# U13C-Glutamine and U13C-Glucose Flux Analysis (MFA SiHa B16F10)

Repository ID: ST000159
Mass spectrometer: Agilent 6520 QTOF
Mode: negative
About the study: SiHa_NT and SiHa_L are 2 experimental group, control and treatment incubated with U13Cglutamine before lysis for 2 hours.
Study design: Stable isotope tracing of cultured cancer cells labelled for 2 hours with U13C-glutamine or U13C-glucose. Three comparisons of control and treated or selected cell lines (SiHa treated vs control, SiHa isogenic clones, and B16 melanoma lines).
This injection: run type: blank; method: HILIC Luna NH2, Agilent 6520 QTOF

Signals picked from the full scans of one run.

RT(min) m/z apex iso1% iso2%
10.50 261.058 2.3e3 - -
10.63 441.134 2.6e3 - -
10.65 263.008 3.1e3 - -
10.72 253.020 2.3e3 - -
10.78 255.232 2.4e3 - -
10.97 255.234 2.3e3 - -
11.02 289.063 2.2e3 - -
11.17 263.009 3.2e3 22 -
11.17 253.022 2.2e3 20 -
11.27 289.062 2.4e3 - -
11.28 405.166 2.1e3 - -
11.30 275.106 2.5e3 - -
11.52 289.065 2.3e3 - -
11.60 274.054 2.6e3 - -
11.60 345.090 2.5e3 - -
11.63 275.108 2.4e3 - -
11.67 253.021 2.2e3 - -
11.75 248.973 3.6e3 - -
11.77 405.163 2.1e3 - -
11.80 263.010 2.8e3 - -
11.92 263.006 3.1e3 - -
11.97 177.041 2.5e3 - -
12.05 285.101 4.2e3 - -
12.15 263.011 2.9e3 - -
12.30 141.018 3.2e3 - -
12.32 249.039 4.5e3 - -
12.32 345.091 2.6e3 18 -
12.33 258.921 2.9e3 - -
12.37 325.029 3.5e3 22 -
12.45 176.984 2.1e3 - -
12.47 194.912 5.0e3 - -
12.57 247.043 1.1e4 - -
12.58 194.907 5.4e3 24 -
12.72 194.936 3.1e3 - -
12.77 271.100 3.8e3 - -
12.88 304.064 2.3e3 - -
12.92 155.948 2.4e3 - -
12.97 325.025 2.4e3 - -
12.98 391.286 2.4e3 - -
12.98 345.091 2.2e3 - -
13.23 194.912 6.1e3 - -
13.27 285.101 3.7e3 - -
13.40 116.964 2.5e3 - -
13.58 192.071 2.6e3 - -
13.75 193.057 3.3e3 - -
13.80 194.913 6.2e3 - -
13.83 208.936 7.1e3 - -
13.87 210.935 3.4e3 - -
14.20 210.933 3.9e3 - -
14.47 275.109 2.4e3 - -
14.58 416.269 2.1e3 - -
14.63 248.975 3.8e3 - -
14.63 314.027 2.4e3 - -
14.65 288.912 3.6e3 - -
14.67 286.914 6.8e3 - -
14.68 318.151 2.1e3 - -
14.68 177.041 2.1e3 - -
14.77 174.957 3.9e3 - -
14.85 210.934 3.2e3 - -
14.87 194.910 6.7e3 - -
14.87 310.904 2.8e3 - -
14.87 234.924 2.8e3 - -
14.93 285.101 2.6e3 - -
14.95 233.926 2.5e3 - -
15.10 272.886 3.2e3 - -
15.18 310.903 3.3e3 - -
15.20 208.073 2.1e3 - -
15.28 192.072 2.2e3 - -
15.28 193.058 2.1e3 - -
15.33 285.099 2.3e3 - -
15.37 475.307 2.1e3 - -
15.43 208.938 4.9e3 - -
15.43 310.906 3.7e3 - -
15.43 210.936 3.1e3 - -
15.47 370.870 2.2e3 - -
15.52 514.949 3.4e3 - -
15.55 195.035 3.5e3 - -
15.62 436.972 6.8e3 - -
15.62 456.834 4.8e3 - -
15.63 265.006 2.3e3 - -
15.65 534.811 4.9e3 - -
15.73 314.028 8.1e3 37 -
15.75 314.030 7.9e3 38 -
15.75 258.926 5.6e3 - -
15.80 306.079 2.5e3 19 -
15.80 438.967 2.2e3 - -
15.82 431.232 4.3e3 - -
15.82 265.007 2.8e3 - -
15.82 192.071 2.1e3 - -
15.83 263.008 2.3e4 - -
15.83 432.265 2.8e3 - -
15.83 315.185 2.7e3 26 -
15.83 343.215 2.7e3 - -
15.83 351.187 2.2e3 - -
15.87 271.103 2.6e3 - -
15.92 285.103 2.4e3 - -
15.93 210.934 2.2e3 - -
16.00 285.053 2.1e3 - -
16.02 195.037 2.9e3 - -
16.03 173.963 5.1e3 - -
16.03 473.848 3.6e3 - -
16.05 457.835 2.1e3 - -
16.07 265.151 5.0e3 - -
16.08 475.844 5.0e3 - -
16.12 234.925 2.3e3 - -
16.22 370.872 2.8e3 - -
16.23 356.997 2.8e3 - -
16.25 193.056 2.4e3 - -
16.27 264.010 3.9e3 - -
16.28 174.061 3.2e3 - -
16.30 416.271 2.9e3 - -
16.32 318.890 2.2e3 - -
16.33 285.101 2.6e3 - -
16.33 177.039 2.4e3 - -
16.33 285.050 2.4e3 - -
16.37 133.016 5.6e3 - -
16.38 380.908 2.6e3 - -
16.40 236.991 4.9e3 16 -
16.40 314.969 2.8e3 - -
16.40 193.058 2.1e3 - -
16.42 444.959 2.2e3 - -
16.45 253.022 3.1e3 - -
16.48 275.109 2.4e3 - -
16.58 271.101 2.8e3 - -
16.63 248.976 2.7e3 - -
16.65 252.919 4.1e3 - -
16.65 96.965 2.4e3 - -
16.68 198.959 4.4e3 - -
16.68 348.909 3.3e3 23 -
16.68 186.977 2.1e3 - -
16.70 259.026 7.4e3 9 -
16.72 288.953 2.1e4 16 11
16.72 287.957 4.7e3 - -
16.72 444.919 4.1e3 - -
16.72 365.934 2.5e3 - -
16.73 366.930 1.2e4 22 16
16.73 258.924 8.2e3 - -
16.75 444.914 3.8e3 - -
16.75 285.101 2.8e3 - -
16.83 156.948 3.8e3 - -
16.83 193.058 2.1e3 - -
16.85 401.080 2.4e3 - -
16.90 309.859 2.1e3 - -
16.92 384.837 2.6e3 - -
16.93 310.899 4.6e3 - -
16.93 387.835 3.0e3 - -
16.95 390.835 5.1e3 - -
16.95 388.834 4.1e3 - -
16.95 234.918 3.2e3 - -
16.95 392.837 2.4e3 - -
16.95 389.835 2.1e3 - -
16.97 208.074 2.2e3 - -
17.00 315.851 4.2e3 - -
17.02 248.974 2.7e3 - -
17.03 238.872 6.2e3 - -
17.03 162.896 3.9e3 - -
17.03 160.895 2.8e3 - -
17.05 237.874 6.2e3 - -
17.05 234.875 5.5e3 - -
17.05 159.896 3.0e3 - -
17.05 156.897 2.6e3 - -
17.07 240.873 8.8e3 8 -
17.07 316.850 5.0e3 - -
17.07 312.854 4.1e3 13 91
17.07 242.875 3.8e3 - -
17.08 318.856 7.0e3 - -
17.08 239.874 4.2e3 - -
17.08 112.940 4.1e3 - -
17.08 236.873 3.2e3 - -
17.08 378.817 2.6e3 22 47
17.12 320.854 3.2e3 - -
17.12 454.794 2.4e3 - -
17.13 317.853 3.5e3 - -
17.15 312.893 2.5e3 - -
17.15 192.072 2.4e3 - -
17.20 208.937 2.9e3 - -
17.22 356.989 2.5e3 - -
17.32 444.954 2.2e3 - -
17.38 275.110 2.4e3 - -
17.47 174.956 1.1e4 - -
17.47 294.890 4.6e3 - -
17.47 439.879 4.4e3 - -
17.47 475.304 2.3e3 47 -
17.48 232.930 1.5e4 - -
17.48 234.919 1.0e4 - -
17.48 416.875 2.4e3 34 22
17.48 208.940 2.3e3 - -
17.48 193.059 2.1e3 - -
17.52 312.897 7.2e3 19 -
17.52 252.927 4.9e3 - -
17.52 330.908 2.8e3 17 25
17.68 194.909 2.4e4 - -
17.68 195.909 4.2e3 - -
17.68 176.900 3.7e3 - -
17.70 272.886 9.9e3 - -
17.70 196.908 3.5e3 - -
17.70 116.931 2.4e3 - -
17.72 195.036 2.9e3 - -
17.72 271.100 2.5e3 - -
17.75 273.886 2.3e3 - -
17.75 350.864 2.2e3 - -
17.78 413.869 2.2e3 - -
17.82 362.053 3.2e3 - -
17.82 253.023 2.6e3 - -
17.85 173.960 8.4e3 - -
17.85 444.958 2.2e3 - -
17.88 370.871 4.2e3 - -
17.90 232.927 1.8e4 - -
17.90 265.007 2.5e3 - -
17.97 432.266 2.9e3 - -
17.98 208.938 2.7e3 - -
18.03 257.928 2.9e3 - -
18.05 285.102 2.4e3 - -
18.05 285.052 2.4e3 - -
18.10 318.890 4.2e3 - -
18.12 232.927 1.9e4 - -
18.12 416.874 2.3e3 - -
18.13 233.927 3.6e3 - -
18.15 430.839 2.2e3 - -
18.17 154.950 4.7e4 - -
18.20 155.950 5.6e3 - -
18.20 259.924 2.5e3 - -
18.23 310.905 8.0e3 - -
18.23 413.866 2.3e3 - -
18.23 275.110 2.3e3 - -
18.25 258.924 1.2e4 - -
18.28 271.104 2.6e3 - -
18.32 259.927 2.6e3 - -
18.33 265.152 2.2e3 20 -
18.35 275.110 2.6e3 - -
18.37 176.051 3.7e3 - -
18.38 194.916 4.9e3 - -
18.40 155.953 4.6e3 - -
18.40 264.011 3.6e3 - -
18.40 257.930 2.8e3 - -
18.40 432.268 2.2e3 - -
18.48 177.041 2.1e3 - -
18.50 194.916 4.9e3 - -
18.50 195.036 2.8e3 - -
18.55 194.912 5.0e3 - -
18.60 257.927 3.2e3 - -
18.62 285.051 2.4e3 - -
18.63 191.023 2.4e4 10 -
18.63 111.012 2.5e3 - -
18.65 294.996 1.4e4 16 -
18.65 194.939 3.2e3 - -
18.65 411.080 2.2e3 - -
18.67 371.978 4.3e3 - -
18.67 294.000 3.7e3 - -
18.67 192.072 2.4e3 - -
18.68 372.974 2.0e4 20 11
18.70 450.951 3.6e3 - -
18.72 416.882 2.2e3 - -
18.73 340.946 2.3e3 - -
18.77 366.939 6.2e3 20 -
18.78 184.989 6.9e3 - -
18.78 288.961 4.5e3 - -
18.80 226.946 3.4e3 - -
18.80 285.053 2.2e3 - -
18.82 271.101 2.3e3 - -
18.83 444.935 2.5e3 - -
18.88 432.266 2.3e3 - -
18.92 194.909 5.3e3 - -
18.92 194.939 3.2e3 - -
18.92 413.869 2.7e3 - -
18.92 260.922 2.4e3 - -
19.02 318.892 4.5e3 - -
19.02 475.307 2.2e3 - -
19.02 451.304 2.1e3 - -
19.02 444.953 2.1e3 - -
19.05 194.913 5.1e3 - -
19.08 234.925 4.7e3 - -
19.10 461.292 2.1e3 - -
19.13 263.011 1.8e4 - -
19.13 338.903 1.3e4 - -
19.15 413.877 2.8e3 - -
19.15 312.994 2.6e3 - -
19.17 194.939 3.2e3 - -
19.20 272.887 2.3e3 - -
19.22 285.100 2.4e3 - -
19.25 416.873 2.3e3 - -
19.35 156.948 6.0e3 - -
19.38 426.025 5.8e3 18 -
19.38 253.024 3.0e3 - -
19.38 413.869 2.7e3 - -
19.43 285.051 3.2e3 - -
19.43 285.099 2.2e3 - -
19.48 194.935 3.4e3 - -
19.58 195.037 2.8e3 - -
19.60 194.938 2.9e3 - -
19.60 260.923 2.6e3 - -
19.63 434.973 2.3e3 38 -
19.68 137.939 2.3e3 - -
19.68 381.909 2.3e3 - -
19.72 264.011 3.2e3 - -
19.73 258.924 1.9e4 - -
19.75 560.811 2.6e3 - -
19.78 311.906 2.7e3 - -
19.80 413.871 3.1e3 - -
19.80 560.808 2.4e3 - -
19.82 312.902 3.6e3 21 -
19.82 186.977 2.5e3 - -
19.83 419.091 6.1e3 - -
19.83 260.923 2.7e3 - -
19.88 416.877 3.1e3 - -
19.95 194.909 3.7e3 - -
19.95 260.920 2.5e3 - -
19.98 193.058 2.1e3 - -
20.00 338.989 5.6e3 - -
20.05 285.101 2.2e3 - -
20.15 194.938 3.1e3 - -
20.18 195.036 2.6e3 - -
20.18 260.924 2.6e3 - -
20.20 413.868 3.1e3 - -
20.22 173.961 1.3e4 - -
20.27 176.049 4.3e3 - -
20.28 177.042 2.3e3 - -
20.30 381.909 2.3e3 - -
20.32 318.891 6.6e3 - -
20.37 356.997 3.5e3 - -
20.38 354.859 2.1e3 - -
20.40 136.940 1.8e4 - -
20.40 312.989 2.9e3 - -
20.42 155.950 8.7e3 - -
20.47 458.833 3.3e3 - -
20.47 194.939 3.1e3 - -
20.50 154.951 7.4e4 - -
20.55 194.909 3.5e3 - -
20.57 264.009 2.9e3 - -
20.62 174.061 2.9e3 - -
20.63 413.875 3.2e3 - -
20.65 193.058 2.1e3 - -
20.75 194.927 3.3e3 - -
20.80 176.047 4.0e3 - -
20.80 561.850 2.2e3 - -
20.85 413.868 3.3e3 - -
20.85 561.843 2.1e3 - -
20.87 444.956 2.2e3 - -
20.93 311.905 3.8e3 - -
21.02 265.006 2.1e3 - -
21.12 275.884 2.2e3 - -
21.15 285.100 2.3e3 - -
21.17 233.927 6.2e3 - -
21.17 701.803 2.4e3 - -
21.25 174.961 1.3e4 - -
21.25 274.886 9.5e3 - -
21.25 257.931 6.1e3 - -
21.25 285.053 2.8e3 - -
21.27 172.963 1.5e5 - -
21.27 175.048 2.9e4 12 -
21.27 259.927 4.8e3 - -
21.27 438.886 2.4e3 - -
21.30 310.908 1.7e4 - -
21.30 502.839 3.9e3 - -
21.32 604.815 3.7e3 - -
21.33 317.895 2.3e3 - -
21.47 194.929 3.1e3 - -
21.48 253.023 3.3e3 - -
21.52 195.036 2.2e3 - -
21.53 561.844 2.1e3 - -
21.55 275.885 2.2e3 - -
21.57 276.882 2.2e3 - -
21.58 442.872 6.8e3 - -
21.58 354.860 2.4e3 - -
21.67 413.864 3.3e3 - -
21.68 194.939 3.2e3 - -
21.70 804.774 2.3e3 - -
21.77 543.851 4.1e3 - -
21.78 483.885 2.3e3 - -
21.80 194.907 2.9e3 - -
21.80 684.790 2.7e3 - -
21.87 137.939 2.8e3 - -
21.88 214.917 3.8e3 - -
22.02 194.930 3.1e3 - -
22.05 681.794 4.1e3 - -
22.05 275.109 2.2e3 - -
22.08 285.096 2.1e3 - -
22.10 562.855 3.7e3 - -
22.22 603.818 2.3e3 - -
22.32 194.941 3.4e3 - -
22.32 196.908 3.3e3 - -
22.33 380.908 1.2e4 - -
22.33 415.878 4.1e3 - -
22.33 726.797 3.1e3 - -
22.35 441.874 1.0e4 - -
22.35 455.838 2.9e3 - -
22.35 194.908 2.7e3 - -
22.37 622.825 8.1e3 - -
22.38 725.799 2.4e3 - -
22.38 264.009 2.1e3 - -
22.40 439.878 1.3e4 - -
22.40 257.927 8.0e3 - -
22.40 621.827 5.5e3 - -
22.40 372.968 2.1e3 - -
22.42 440.874 2.8e4 - -
22.42 260.923 3.9e3 - -
22.42 484.882 3.7e3 - -
22.42 624.823 2.8e3 - -
22.42 264.011 2.2e3 - -
22.42 803.776 2.1e3 - -
